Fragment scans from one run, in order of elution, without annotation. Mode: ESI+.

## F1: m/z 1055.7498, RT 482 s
main peaks, > 10 %: m/z 685.434 / 393.296 / 686.437 / 687.439 / 394.300

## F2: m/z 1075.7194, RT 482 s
main peaks, > 10 %: m/z 685.432 / 686.435 / 413.264 / 687.437 / 414.268
other peaks, ≤ 10 %: m/z 411.308 / 416.311 / 415.286 / 301.139

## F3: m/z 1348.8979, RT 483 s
main peaks, > 10 %: m/z 685.433 / 686.438 / 687.437

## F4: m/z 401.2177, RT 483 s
main peaks, > 10 %: m/z 352.676 / 353.677 / 248.071 / 271.104 / 246.094 / 191.151 / 364.051 / 391.784 / 147.113 / 345.666 / 354.169 / 190.024 / 263.064 / 325.138

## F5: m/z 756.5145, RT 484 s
main peaks, > 10 %: m/z 685.436 / 94.065 / 686.435 / 687.442 / 496.260 / 662.452 / 463.309 / 647.412 / 693.374 / 119.086 / 711.361 / 495.265 / 437.653 / 648.414

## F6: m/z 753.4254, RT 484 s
main peaks, > 10 %: m/z 685.428 / 94.065 / 686.431 / 692.386 / 711.370 / 692.913 / 709.377 / 710.371 / 647.413 / 691.921 / 695.345 / 712.375 / 687.428 / 648.412

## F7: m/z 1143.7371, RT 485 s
main peaks, > 10 %: m/z 685.434 / 686.437 / 481.283 / 687.439
other peaks, ≤ 10 %: m/z 482.285

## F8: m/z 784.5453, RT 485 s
main peaks, > 10 %: m/z 122.096 / 124.086 / 123.094 / 107.072 / 607.386 / 495.264
other peaks, ≤ 10 %: m/z 496.265 / 551.331 / 439.206 / 663.452 / 608.390 / 106.065 / 330.275

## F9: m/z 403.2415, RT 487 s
main peaks, > 10 %: m/z 147.115 / 345.662 / 144.081 / 262.053 / 190.998 / 337.152 / 324.655 / 274.141 / 401.312 / 191.132 / 163.053 / 364.041 / 235.050 / 353.211

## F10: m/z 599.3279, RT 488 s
main peaks, > 10 %: m/z 599.325 / 597.335 / 517.370 / 201.165 / 209.146 / 219.171 / 173.074 / 471.316
other peaks, ≤ 10 %: m/z 193.158 / 399.918 / 414.156 / 597.474 / 136.112 / 543.282

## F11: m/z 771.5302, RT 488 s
main peaks, > 10 %: m/z 108.081 / 495.270 / 607.387 / 685.427 / 109.078 / 727.367 / 439.195 / 686.437
other peaks, ≤ 10 %: m/z 608.386 / 330.053 / 440.198 / 444.281 / 63.053 / 255.243

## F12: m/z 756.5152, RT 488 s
main peaks, > 10 %: m/z 685.438 / 94.065 / 686.439 / 687.443 / 495.248 / 691.918 / 661.743 / 439.210 / 733.437 / 96.063 / 459.081 / 327.091 / 93.896 / 692.394

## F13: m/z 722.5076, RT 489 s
main peaks, > 10 %: m/z 685.435 / 686.435 / 495.263 / 439.202
other peaks, ≤ 10 %: m/z 551.327 / 496.267 / 607.391 / 383.138

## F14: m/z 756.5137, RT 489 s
main peaks, > 10 %: m/z 685.433 / 94.065 / 686.434 / 687.442 / 692.447 / 647.427 / 687.507 / 425.768 / 686.500 / 519.296 / 648.435 / 692.620 / 753.747 / 536.278

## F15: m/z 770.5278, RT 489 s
main peaks, > 10 %: m/z 108.081 / 495.262 / 109.078 / 552.328 / 712.349 / 728.369 / 727.366 / 440.197 / 701.382
other peaks, ≤ 10 %: m/z 81.905 / 89.895 / 551.323 / 438.799 / 686.432

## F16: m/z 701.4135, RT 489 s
main peaks, > 10 %: m/z 383.138 / 701.413 / 699.462 / 495.265 / 123.096 / 408.759 / 562.021 / 284.999 / 697.442 / 699.517 / 496.254 / 233.145 / 633.667 / 445.268

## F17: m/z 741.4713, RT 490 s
main peaks, > 10 %: m/z 495.265 / 551.325 / 607.385 / 439.200 / 496.266 / 383.144 / 685.438 / 440.203 / 608.396 / 663.451 / 307.105 / 686.451 / 739.492 / 327.076

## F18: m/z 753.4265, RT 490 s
main peaks, > 10 %: m/z 685.441 / 94.065 / 709.402 / 686.451 / 647.420 / 692.417 / 692.906 / 687.450 / 709.360 / 691.401 / 691.898 / 607.368 / 663.443 / 648.430

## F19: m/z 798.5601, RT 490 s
main peaks, > 10 %: m/z 136.112 / 137.107 / 134.095 / 133.077
other peaks, ≤ 10 %: m/z 138.107 / 121.086 / 138.100 / 607.402 / 663.445 / 383.122 / 796.565 / 75.056 / 122.080 / 138.095

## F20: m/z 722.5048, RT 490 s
main peaks, > 10 %: m/z 685.433 / 686.435 / 495.263
other peaks, ≤ 10 %: m/z 439.201 / 551.325 / 607.390 / 552.329 / 496.265

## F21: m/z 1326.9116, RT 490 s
main peaks, > 10 %: m/z 663.454 / 607.388 / 495.266 / 551.326 / 664.455 / 608.392 / 552.330 / 496.268 / 439.205
other peaks, ≤ 10 %: m/z 609.399 / 497.270 / 553.333 / 665.458 / 610.384

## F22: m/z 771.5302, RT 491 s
main peaks, > 10 %: m/z 108.080 / 109.076 / 495.264 / 685.428 / 551.325 / 607.390 / 663.451
other peaks, ≤ 10 %: m/z 110.079 / 608.407 / 440.204 / 608.390 / 310.760 / 679.411 / 496.282

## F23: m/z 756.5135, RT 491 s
main peaks, > 10 %: m/z 94.064 / 686.439 / 685.429 / 495.262 / 687.184 / 205.057 / 92.957 / 687.442 / 692.428 / 715.508 / 592.402 / 130.990 / 692.867 / 692.914

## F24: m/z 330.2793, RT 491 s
main peaks, > 10 %: m/z 330.277 / 314.247 / 315.254 / 245.172 / 272.785 / 242.165 / 298.206 / 300.227 / 230.158 / 301.736 / 285.231 / 191.144 / 121.993 / 92.056

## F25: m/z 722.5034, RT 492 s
main peaks, > 10 %: m/z 685.433 / 686.437 / 495.263
other peaks, ≤ 10 %: m/z 551.325 / 439.201 / 607.389 / 496.270 / 383.140

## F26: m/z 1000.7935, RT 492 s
main peaks, > 10 %: m/z 495.265 / 607.389 / 663.451 / 551.325 / 496.268 / 664.453 / 608.393 / 439.203 / 552.329 / 440.207 / 609.388
other peaks, ≤ 10 %: m/z 665.459 / 497.268 / 341.261

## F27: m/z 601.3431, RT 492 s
main peaks, > 10 %: m/z 601.336 / 203.182 / 566.593 / 591.559 / 599.398 / 599.491 / 314.843 / 121.102 / 397.287 / 101.058 / 599.326 / 472.526 / 265.121 / 329.081

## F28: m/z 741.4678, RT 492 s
main peaks, > 10 %: m/z 495.262 / 439.202 / 551.325 / 552.333 / 383.139 / 685.439 / 663.440 / 607.387 / 496.263 / 440.209 / 686.403 / 608.401 / 738.496 / 609.385

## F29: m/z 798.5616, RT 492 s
main peaks, > 10 %: m/z 136.112 / 137.108 / 134.094 / 796.549 / 795.532
other peaks, ≤ 10 %: m/z 135.100 / 107.072 / 551.323 / 439.203 / 369.226 / 136.019 / 795.585 / 121.090 / 137.152

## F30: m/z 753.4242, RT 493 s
main peaks, > 10 %: m/z 685.430 / 686.436 / 94.065 / 687.438 / 712.386 / 439.186 / 692.892 / 425.242 / 647.412 / 711.369 / 536.300 / 751.531 / 749.995 / 750.886

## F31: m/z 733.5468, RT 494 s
main peaks, > 10 %: m/z 733.537 / 647.420 / 720.365 / 591.371 / 689.447 / 592.224 / 731.450 / 607.393 / 706.353 / 691.408 / 552.192 / 648.404 / 693.443 / 477.193

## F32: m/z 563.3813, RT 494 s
main peaks, > 10 %: m/z 561.388 / 512.875 / 375.286 / 174.917 / 561.340 / 95.082 / 561.484 / 170.835 / 326.307 / 449.220 / 510.359 / 355.208 / 177.111 / 477.772

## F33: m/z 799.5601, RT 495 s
main peaks, > 10 %: m/z 136.112 / 137.109 / 138.090
other peaks, ≤ 10 %: m/z 138.113 / 607.384 / 495.255 / 663.451 / 136.022 / 94.943 / 88.123 / 136.071 / 238.192 / 94.130 / 134.109

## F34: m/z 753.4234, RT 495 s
main peaks, > 10 %: m/z 685.435 / 94.064 / 686.433 / 687.434 / 647.427 / 94.080 / 535.282 / 495.268 / 691.418 / 441.191 / 686.577 / 403.224 / 90.101 / 711.383

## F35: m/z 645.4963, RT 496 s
main peaks, > 10 %: m/z 645.493 / 641.939 / 233.166 / 530.761 / 605.392 / 541.836 / 580.089 / 68.034 / 601.520 / 603.415 / 193.059 / 372.361 / 423.160 / 62.089

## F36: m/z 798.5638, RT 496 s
main peaks, > 10 %: m/z 136.112 / 137.109 / 134.096 / 138.117
other peaks, ≤ 10 %: m/z 795.544 / 607.386 / 685.434 / 609.390 / 439.205 / 495.267 / 754.801 / 131.051 / 120.079 / 552.333

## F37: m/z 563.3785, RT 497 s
main peaks, > 10 %: m/z 563.377 / 561.380 / 393.160 / 560.489 / 507.212 / 361.269 / 413.059 / 525.364 / 447.358 / 446.293 / 444.017 / 494.477 / 109.095 / 302.109

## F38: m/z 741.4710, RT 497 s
main peaks, > 10 %: m/z 551.325 / 495.262 / 439.201 / 496.265 / 685.440 / 607.385 / 685.421 / 664.454 / 737.518 / 686.430 / 608.401 / 383.143 / 440.208 / 609.384

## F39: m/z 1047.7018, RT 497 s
main peaks, > 10 %: m/z 385.243 / 386.243 / 273.119 / 692.913 / 692.417 / 691.899 / 387.244 / 691.407
other peaks, ≤ 10 %: m/z 383.275 / 647.419 / 384.279 / 387.283 / 330.230 / 693.420

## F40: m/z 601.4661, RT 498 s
main peaks, > 10 %: m/z 601.462 / 328.157
other peaks, ≤ 10 %: m/z 519.845 / 577.365 / 552.999 / 599.511 / 599.272 / 97.109 / 394.397 / 233.193 / 329.159 / 364.170 / 438.891 / 555.473

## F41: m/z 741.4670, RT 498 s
main peaks, > 10 %: m/z 439.204 / 551.331 / 383.139 / 495.264 / 607.392 / 327.080 / 685.421 / 496.264 / 440.200 / 738.500 / 737.504 / 739.483 / 552.316 / 663.456

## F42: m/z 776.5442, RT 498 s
main peaks, > 10 %: m/z 495.265 / 439.198 / 551.322 / 663.448 / 608.393 / 607.399 / 440.213 / 664.458 / 552.333 / 496.266 / 773.848 / 773.087 / 665.430 / 108.083

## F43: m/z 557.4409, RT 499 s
main peaks, > 10 %: m/z 557.435 / 555.453 / 505.286 / 554.371 / 219.212 / 227.184
other peaks, ≤ 10 %: m/z 165.113 / 513.376 / 334.112 / 473.332 / 337.109 / 548.640 / 471.329 / 554.538

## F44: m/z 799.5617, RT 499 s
main peaks, > 10 %: m/z 136.111 / 137.107 / 138.108
other peaks, ≤ 10 %: m/z 134.096 / 496.262 / 483.658 / 522.671 / 685.435 / 663.452 / 139.104 / 103.018 / 118.098 / 69.909 / 128.891

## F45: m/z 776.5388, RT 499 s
main peaks, > 10 %: m/z 495.263 / 496.271 / 551.325 / 439.196 / 608.393 / 607.391 / 440.199 / 552.333 / 439.226 / 219.162 / 255.240 / 648.427 / 101.060 / 693.470

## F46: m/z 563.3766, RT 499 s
main peaks, > 10 %: m/z 563.377 / 525.301 / 561.391 / 239.888 / 326.116 / 119.084 / 327.332 / 354.705 / 359.878 / 531.834 / 161.133 / 163.147 / 391.198 / 560.498

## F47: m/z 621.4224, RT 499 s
main peaks, > 10 %: m/z 621.417 / 619.392 / 619.446 / 295.069 / 109.103 / 117.091 / 478.355 / 619.904 / 250.165 / 555.430
other peaks, ≤ 10 %: m/z 605.377 / 129.912 / 211.103 / 508.997

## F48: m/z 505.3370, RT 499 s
main peaks, > 10 %: m/z 502.387 / 489.357 / 119.084 / 251.045 / 375.151 / 307.097 / 310.136 / 363.176 / 405.217 / 230.124 / 305.238 / 437.245 / 503.420 / 129.985

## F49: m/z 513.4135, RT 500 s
main peaks, > 10 %: m/z 513.406 / 326.763 / 264.156 / 301.228 / 251.176 / 337.120 / 507.454
other peaks, ≤ 10 %: m/z 330.997 / 107.084 / 314.811 / 381.781 / 365.788 / 379.178 / 159.118

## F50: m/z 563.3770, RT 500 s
main peaks, > 10 %: m/z 563.375 / 561.396 / 252.867 / 254.176 / 560.852 / 525.432 / 347.155 / 561.487 / 299.307 / 335.900
other peaks, ≤ 10 %: m/z 376.397 / 230.010 / 218.930 / 283.258

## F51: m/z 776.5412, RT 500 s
main peaks, > 10 %: m/z 495.265 / 114.090 / 664.454 / 439.202 / 496.260 / 551.326 / 608.386 / 607.383 / 552.338 / 663.450 / 160.973 / 119.065 / 296.133 / 443.900

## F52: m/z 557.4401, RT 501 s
main peaks, > 10 %: m/z 555.439 / 555.355 / 226.983 / 140.060 / 212.099 / 555.495 / 162.949 / 213.161 / 393.156 / 145.917 / 289.147 / 327.264 / 487.254 / 366.234

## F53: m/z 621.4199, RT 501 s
main peaks, > 10 %: m/z 621.418 / 619.393 / 619.457 / 528.306 / 438.028 / 618.830 / 618.429 / 343.158 / 417.976 / 481.271 / 122.096 / 361.261 / 533.906 / 618.556

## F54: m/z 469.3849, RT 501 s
main peaks, > 10 %: m/z 469.384
other peaks, ≤ 10 %: m/z 426.429 / 319.177 / 148.091 / 184.115 / 129.987 / 219.215 / 431.392 / 409.817 / 176.027 / 294.225 / 151.148 / 243.853 / 174.136

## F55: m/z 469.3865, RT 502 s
main peaks, > 10 %: m/z 469.384 / 383.235 / 188.146 / 315.313 / 450.833 / 452.419 / 272.778 / 427.289 / 171.116 / 430.359 / 135.097 / 194.122 / 214.969 / 300.192

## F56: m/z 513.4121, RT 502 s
main peaks, > 10 %: m/z 513.408 / 511.312 / 355.804 / 452.220 / 285.174 / 181.160 / 319.206 / 123.116 / 215.124 / 510.516 / 159.120 / 255.211 / 288.129 / 337.280

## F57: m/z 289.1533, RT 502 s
main peaks, > 10 %: m/z 185.122 / 274.091 / 111.917 / 226.108 / 156.084 / 97.923 / 120.079 / 164.105 / 200.144 / 68.917 / 272.197 / 287.113 / 203.853 / 269.210

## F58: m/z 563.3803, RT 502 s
main peaks, > 10 %: m/z 563.373 / 561.390 / 560.509 / 163.150 / 383.298 / 559.462 / 147.108 / 304.188 / 424.840 / 248.154 / 561.505 / 520.394 / 523.408 / 561.634

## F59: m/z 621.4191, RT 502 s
main peaks, > 10 %: m/z 621.417 / 619.405 / 152.080 / 108.078 / 350.124 / 242.965 / 341.354 / 489.419 / 167.140 / 177.164 / 617.400 / 612.553 / 361.167 / 172.169

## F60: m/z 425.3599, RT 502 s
main peaks, > 10 %: m/z 425.357 / 423.308 / 145.081 / 353.686 / 404.212 / 345.673 / 223.093 / 287.245 / 391.032 / 185.117 / 261.073 / 135.171 / 278.166 / 299.164

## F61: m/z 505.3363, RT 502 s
main peaks, > 10 %: m/z 505.333 / 463.309 / 503.398 / 285.157 / 385.741 / 502.525 / 450.225 / 503.312 / 195.097 / 216.062 / 174.034 / 359.199 / 461.268 / 467.366

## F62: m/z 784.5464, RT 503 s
main peaks, > 10 %: m/z 122.097 / 124.088 / 495.266
other peaks, ≤ 10 %: m/z 123.095 / 607.381 / 107.072 / 551.324 / 439.203 / 663.479

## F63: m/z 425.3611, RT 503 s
main peaks, > 10 %: m/z 425.360 / 423.320 / 365.235 / 186.088 / 405.129 / 117.075 / 298.216 / 341.266 / 312.186
other peaks, ≤ 10 %: m/z 167.843 / 254.135 / 263.164 / 299.159 / 351.228

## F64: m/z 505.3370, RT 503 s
main peaks, > 10 %: m/z 505.334 / 503.408 / 403.220 / 121.100 / 326.311 / 503.435 / 222.137 / 109.140 / 145.965 / 197.123 / 355.065 / 502.324 / 463.099 / 368.343

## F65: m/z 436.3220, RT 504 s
main peaks, > 10 %: m/z 436.318 / 380.261 / 406.266
other peaks, ≤ 10 %: m/z 420.288 / 351.217 / 421.288 / 381.261 / 364.228 / 422.301 / 433.329 / 352.217 / 366.242 / 407.273 / 381.166

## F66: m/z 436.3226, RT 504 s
main peaks, > 10 %: m/z 436.320 / 380.257 / 420.289
other peaks, ≤ 10 %: m/z 381.263 / 364.222 / 421.293 / 406.270 / 365.232 / 351.217 / 407.283 / 337.200 / 395.275 / 324.195 / 404.257

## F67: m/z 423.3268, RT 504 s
main peaks, > 10 %: m/z 423.326 / 407.292
other peaks, ≤ 10 %: m/z 391.263 / 408.291 / 351.227 / 393.281 / 365.247 / 394.279 / 370.716 / 129.077 / 374.273 / 357.146 / 276.877 / 383.785

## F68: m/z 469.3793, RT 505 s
main peaks, > 10 %: m/z 467.418 / 449.449 / 195.244 / 258.190 / 151.154 / 335.182 / 325.247 / 158.098 / 310.255 / 106.077 / 333.247 / 466.369 / 150.130 / 276.254

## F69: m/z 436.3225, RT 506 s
main peaks, > 10 %: m/z 436.319 / 380.258 / 420.289
other peaks, ≤ 10 %: m/z 406.276 / 381.259 / 351.220 / 421.293 / 364.226 / 350.212 / 407.281 / 378.240 / 365.224 / 352.229 / 337.196

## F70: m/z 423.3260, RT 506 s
main peaks, > 10 %: m/z 423.322 / 407.291 / 408.300 / 391.263
other peaks, ≤ 10 %: m/z 294.191 / 259.227 / 93.065 / 138.086 / 186.090 / 185.125 / 312.327 / 349.235 / 171.118 / 245.197

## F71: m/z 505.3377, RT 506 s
main peaks, > 10 %: m/z 505.332 / 503.427 / 467.325 / 134.099 / 322.253 / 421.218 / 260.087 / 175.144 / 280.178 / 48.909 / 502.414 / 95.086 / 466.317 / 243.219

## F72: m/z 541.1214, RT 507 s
main peaks, > 10 %: m/z 541.117 / 539.410 / 413.290 / 166.929 / 267.118 / 415.235 / 121.101 / 159.121 / 202.086 / 391.391 / 106.144 / 124.113 / 346.770 / 538.397

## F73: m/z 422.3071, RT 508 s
main peaks, > 10 %: m/z 422.302 / 407.274 / 379.279 / 172.112 / 254.118 / 152.119 / 311.213 / 149.030 / 226.120 / 341.372 / 408.277 / 321.150 / 381.249 / 117.849

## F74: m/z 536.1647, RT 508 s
main peaks, > 10 %: m/z 299.060 / 344.972 / 149.043 / 147.064 / 167.053 / 327.956 / 300.056 / 281.053 / 533.329 / 534.344 / 149.029 / 517.221 / 495.345 / 234.069

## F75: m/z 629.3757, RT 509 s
main peaks, > 10 %: m/z 629.370 / 626.393 / 389.263 / 549.848 / 173.152 / 207.002 / 626.357 / 596.721 / 122.067 / 142.953 / 627.286 / 530.962 / 360.804 / 626.473

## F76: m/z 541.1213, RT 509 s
main peaks, > 10 %: m/z 541.123 / 538.332 / 109.101 / 149.049 / 252.133 / 281.038 / 167.150 / 173.132 / 486.301 / 249.209 / 265.027 / 539.406 / 539.481 / 175.164

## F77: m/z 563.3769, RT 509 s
main peaks, > 10 %: m/z 563.372 / 449.218 / 393.163 / 450.229 / 561.388 / 337.094 / 105.040 / 338.100 / 291.103 / 414.873 / 523.318 / 540.073 / 165.090 / 313.845

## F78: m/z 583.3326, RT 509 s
main peaks, > 10 %: m/z 583.331 / 581.462 / 499.954 / 289.147 / 543.357 / 580.455
other peaks, ≤ 10 %: m/z 177.154 / 403.796 / 569.862 / 211.204 / 539.402 / 275.187 / 415.263 / 109.101

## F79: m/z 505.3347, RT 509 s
main peaks, > 10 %: m/z 505.332 / 465.310 / 489.005 / 422.473 / 352.247 / 465.342 / 503.316 / 503.820 / 384.296 / 121.097 / 273.091 / 189.152 / 324.193 / 233.996

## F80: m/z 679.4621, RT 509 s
main peaks, > 10 %: m/z 679.455 / 551.331 / 495.268 / 439.215 / 552.307 / 677.449 / 677.432 / 607.389 / 677.063 / 664.105 / 117.088 / 380.765 / 500.947 / 282.883

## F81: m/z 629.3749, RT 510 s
main peaks, > 10 %: m/z 629.368 / 626.404 / 267.085 / 594.836 / 502.293 / 124.856 / 627.398 / 224.886
other peaks, ≤ 10 %: m/z 217.096 / 589.422 / 625.721 / 404.344 / 583.724 / 133.085

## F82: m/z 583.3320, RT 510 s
main peaks, > 10 %: m/z 583.325 / 581.358 / 452.220 / 497.280 / 245.216 / 548.337 / 385.272 / 542.457 / 177.160 / 580.516 / 111.043 / 541.428 / 138.109 / 580.391

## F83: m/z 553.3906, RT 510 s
main peaks, > 10 %: m/z 553.386 / 551.363 / 550.651 / 550.615 / 270.286 / 270.980 / 453.292 / 385.202 / 524.588 / 526.372 / 510.387 / 115.964
other peaks, ≤ 10 %: m/z 226.953 / 536.208

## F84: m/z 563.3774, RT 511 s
main peaks, > 10 %: m/z 563.375 / 450.221 / 561.392 / 393.161 / 337.099 / 449.225 / 310.307 / 525.424 / 363.170 / 561.334 / 505.270 / 122.100 / 149.002 / 157.108

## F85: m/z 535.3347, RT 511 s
main peaks, > 10 %: m/z 497.280 / 363.172 / 533.446 / 533.352 / 344.974 / 441.213 / 426.808 / 285.820 / 140.119 / 282.278 / 495.365 / 498.269 / 252.050 / 173.121

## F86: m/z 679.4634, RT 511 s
main peaks, > 10 %: m/z 679.459 / 677.452 / 551.334 / 439.209 / 495.272 / 675.401 / 100.902 / 628.922 / 109.951 / 347.162 / 541.439 / 665.445 / 124.121 / 437.324

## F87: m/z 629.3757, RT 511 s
main peaks, > 10 %: m/z 629.372 / 627.369
other peaks, ≤ 10 %: m/z 627.409 / 169.197 / 352.194 / 132.081 / 621.041 / 571.370 / 123.107 / 627.760 / 116.084 / 135.120 / 495.452 / 363.178

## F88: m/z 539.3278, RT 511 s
main peaks, > 10 %: m/z 497.277 / 498.281 / 441.219 / 442.219 / 539.331 / 499.283 / 537.327 / 537.390
other peaks, ≤ 10 %: m/z 476.450 / 301.777 / 159.915 / 227.034 / 242.190 / 298.852

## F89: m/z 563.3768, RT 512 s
main peaks, > 10 %: m/z 563.375 / 561.475 / 158.964 / 122.096 / 394.156 / 561.369 / 220.165 / 231.052 / 311.118 / 561.377 / 200.136 / 500.368
other peaks, ≤ 10 %: m/z 560.396 / 210.135

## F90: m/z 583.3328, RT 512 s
main peaks, > 10 %: m/z 497.275 / 498.283 / 441.218 / 540.332 / 583.330 / 499.282 / 581.467 / 539.324 / 581.358 / 541.339 / 109.102 / 185.149 / 320.060 / 541.311

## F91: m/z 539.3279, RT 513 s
main peaks, > 10 %: m/z 497.277 / 498.283 / 441.213 / 442.221
other peaks, ≤ 10 %: m/z 499.281 / 539.327 / 123.123 / 231.818 / 443.223 / 430.017 / 497.381 / 253.059 / 285.309 / 372.023

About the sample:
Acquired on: maXis
Dose: 10 µM
Run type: standard
Extract: methanol
Dataset: NIH Pharmacologically Active Library
